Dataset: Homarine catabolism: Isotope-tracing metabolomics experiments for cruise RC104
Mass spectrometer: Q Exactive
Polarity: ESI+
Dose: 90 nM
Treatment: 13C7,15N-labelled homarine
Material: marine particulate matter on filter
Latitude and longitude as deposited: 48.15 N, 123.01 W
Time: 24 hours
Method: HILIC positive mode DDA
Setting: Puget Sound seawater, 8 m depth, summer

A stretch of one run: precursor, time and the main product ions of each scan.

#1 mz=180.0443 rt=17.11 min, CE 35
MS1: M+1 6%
big peaks (over 50%): 56.9656, 134.0126
mid-size peaks (10 to 50%): 97.9918, 116.0023, 152.0231, 156.9870, 157.0285, 174.9849
small peaks (up to 10%): 139.0182, 175.0394

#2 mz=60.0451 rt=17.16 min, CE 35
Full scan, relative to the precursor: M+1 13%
big peaks (over 50%): 60.0452
mid-size peaks (10 to 50%): 60.0582, 60.0645

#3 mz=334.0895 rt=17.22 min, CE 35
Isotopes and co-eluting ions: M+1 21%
big peaks (over 50%): 288.0576, 306.0682
mid-size peaks (10 to 50%): 128.9538, 286.0421, 310.9164, 311.0738
small peaks (up to 10%): 270.0480, 292.9046, 304.0526, 329.0829

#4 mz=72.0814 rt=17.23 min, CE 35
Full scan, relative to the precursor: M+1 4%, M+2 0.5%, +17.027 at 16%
big peaks (over 50%): 72.0815
mid-size peaks (10 to 50%): 55.0550
small peaks (up to 10%): 53.0393, 56.0502, 57.0581

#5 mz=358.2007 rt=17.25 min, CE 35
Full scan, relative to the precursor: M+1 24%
big peaks (over 50%): 128.9538, 282.9353, 288.9236
mid-size peaks (10 to 50%): 54.0708, 67.0366, 137.1060, 157.9432, 169.1915, 202.9337, 214.9238

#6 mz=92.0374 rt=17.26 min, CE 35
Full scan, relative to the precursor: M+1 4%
big peaks (over 50%): 52.0190
mid-size peaks (10 to 50%): 60.8933, 65.0267, 66.9883, 72.9519, 73.0021, 73.0501

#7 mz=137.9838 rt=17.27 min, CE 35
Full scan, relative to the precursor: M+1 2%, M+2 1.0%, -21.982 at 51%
big peaks (over 50%): 95.0608, 96.9577
mid-size peaks (10 to 50%): 69.0524, 114.9681

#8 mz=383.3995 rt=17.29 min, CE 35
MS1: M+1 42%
big peaks (over 50%): 66.9783, 72.8853, 82.9443, 128.9538, 193.1331, 211.0339, 337.4155, 359.9231

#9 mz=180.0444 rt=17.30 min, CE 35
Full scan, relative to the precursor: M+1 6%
big peaks (over 50%): 116.0022, 134.0126
mid-size peaks (10 to 50%): 56.9656, 97.9919, 152.0232, 156.9870, 157.0287, 174.9850
small peaks (up to 10%): 139.0183, 156.9745

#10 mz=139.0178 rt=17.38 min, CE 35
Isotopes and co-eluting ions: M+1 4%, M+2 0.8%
big peaks (over 50%): 56.9656
mid-size peaks (10 to 50%): 97.9919, 116.0022
small peaks (up to 10%): 61.0824, 62.9464, 73.9307, 73.9621, 74.0325, 134.9143

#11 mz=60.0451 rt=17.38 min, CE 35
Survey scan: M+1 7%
big peaks (over 50%): 60.0452
mid-size peaks (10 to 50%): 60.0645

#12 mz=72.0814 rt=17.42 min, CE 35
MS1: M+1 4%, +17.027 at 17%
big peaks (over 50%): 72.0815
mid-size peaks (10 to 50%): 55.0551
small peaks (up to 10%): 53.0394, 56.0503, 57.0581

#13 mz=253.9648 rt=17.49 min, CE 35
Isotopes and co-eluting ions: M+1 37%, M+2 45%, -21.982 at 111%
big peaks (over 50%): 212.9385, 230.9502, 248.9529
mid-size peaks (10 to 50%): 91.9037, 99.9523, 101.0679, 128.9537, 226.9282, 248.8689, 248.9403

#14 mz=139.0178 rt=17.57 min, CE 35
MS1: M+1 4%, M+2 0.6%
big peaks (over 50%): 56.9656
mid-size peaks (10 to 50%): 97.9919, 116.0022, 134.0130
small peaks (up to 10%): 73.9642, 73.9669, 73.9823, 110.9987

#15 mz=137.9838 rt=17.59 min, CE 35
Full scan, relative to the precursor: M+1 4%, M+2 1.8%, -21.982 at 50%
big peaks (over 50%): 96.9577, 114.9681
mid-size peaks (10 to 50%): 95.0607, 107.8871, 115.0112, 120.0815

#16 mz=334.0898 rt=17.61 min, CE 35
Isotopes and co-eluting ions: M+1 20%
big peaks (over 50%): 288.0573, 306.0681
mid-size peaks (10 to 50%): 128.9535, 310.9159, 311.0734, 329.0844
small peaks (up to 10%): 216.9844, 286.0415, 292.9057, 304.0527

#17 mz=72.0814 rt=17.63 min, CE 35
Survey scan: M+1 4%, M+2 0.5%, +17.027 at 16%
big peaks (over 50%): 72.0815
mid-size peaks (10 to 50%): 55.0551
small peaks (up to 10%): 53.0395, 56.0503, 57.0581

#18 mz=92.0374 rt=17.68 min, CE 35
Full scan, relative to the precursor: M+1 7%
big peaks (over 50%): 52.0190
mid-size peaks (10 to 50%): 60.9879, 64.9760, 65.0268, 70.0936, 70.8839

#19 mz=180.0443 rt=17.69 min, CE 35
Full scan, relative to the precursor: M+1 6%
big peaks (over 50%): 56.9656, 116.0022, 134.0126, 174.9849
mid-size peaks (10 to 50%): 97.9917, 152.0231, 156.9871, 157.0286
small peaks (up to 10%): 139.0181, 159.1458

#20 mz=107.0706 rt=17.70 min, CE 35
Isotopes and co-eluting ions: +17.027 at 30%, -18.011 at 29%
big peaks (over 50%): 67.4728, 73.1636, 73.2695, 74.4956, 75.7454, 76.4952, 80.4774, 83.0738, 91.6515, 95.8313

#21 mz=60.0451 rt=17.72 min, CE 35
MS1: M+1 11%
big peaks (over 50%): 60.0452
mid-size peaks (10 to 50%): 60.0645

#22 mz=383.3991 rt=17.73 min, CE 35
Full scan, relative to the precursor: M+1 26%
big peaks (over 50%): 146.8410, 154.0183, 193.1337, 206.9133, 329.8567, 352.7284, 355.9494

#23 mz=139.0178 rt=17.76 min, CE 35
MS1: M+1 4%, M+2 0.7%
big peaks (over 50%): 56.9656
mid-size peaks (10 to 50%): 97.9919, 116.0023, 134.0129
small peaks (up to 10%): 76.9746, 88.0925

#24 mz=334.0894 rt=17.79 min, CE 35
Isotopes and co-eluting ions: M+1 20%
big peaks (over 50%): 288.0576, 306.0681
mid-size peaks (10 to 50%): 128.9535, 217.1590, 217.1723, 286.0418, 310.9155, 311.0737
small peaks (up to 10%): 304.0514, 329.0847

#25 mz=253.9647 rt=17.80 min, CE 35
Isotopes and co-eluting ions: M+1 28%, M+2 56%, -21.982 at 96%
big peaks (over 50%): 212.9387, 218.7966, 230.9510, 248.9532
mid-size peaks (10 to 50%): 72.9474, 127.9877, 128.9537, 141.0591, 187.8219, 230.9405

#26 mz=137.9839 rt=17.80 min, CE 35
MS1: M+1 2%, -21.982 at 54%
big peaks (over 50%): 96.9578, 114.9682
mid-size peaks (10 to 50%): 51.8982, 60.0034, 66.9257, 70.0522, 95.0609, 117.0876

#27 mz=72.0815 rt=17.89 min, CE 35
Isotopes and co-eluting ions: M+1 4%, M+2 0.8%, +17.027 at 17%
big peaks (over 50%): 72.0815
mid-size peaks (10 to 50%): 55.0550
small peaks (up to 10%): 53.0394, 56.0504, 57.0581

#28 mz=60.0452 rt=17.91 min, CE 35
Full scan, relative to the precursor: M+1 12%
big peaks (over 50%): 60.0452
mid-size peaks (10 to 50%): 60.0645

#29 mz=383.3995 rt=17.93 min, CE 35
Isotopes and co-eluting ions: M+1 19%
big peaks (over 50%): 75.1104, 193.1339, 334.7203, 379.9529

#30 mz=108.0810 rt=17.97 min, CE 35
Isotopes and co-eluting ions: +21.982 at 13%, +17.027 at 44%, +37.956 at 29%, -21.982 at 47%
big peaks (over 50%): 108.0811
small peaks (up to 10%): 63.9638, 70.0184, 74.0121, 74.9005, 81.0453, 85.1040
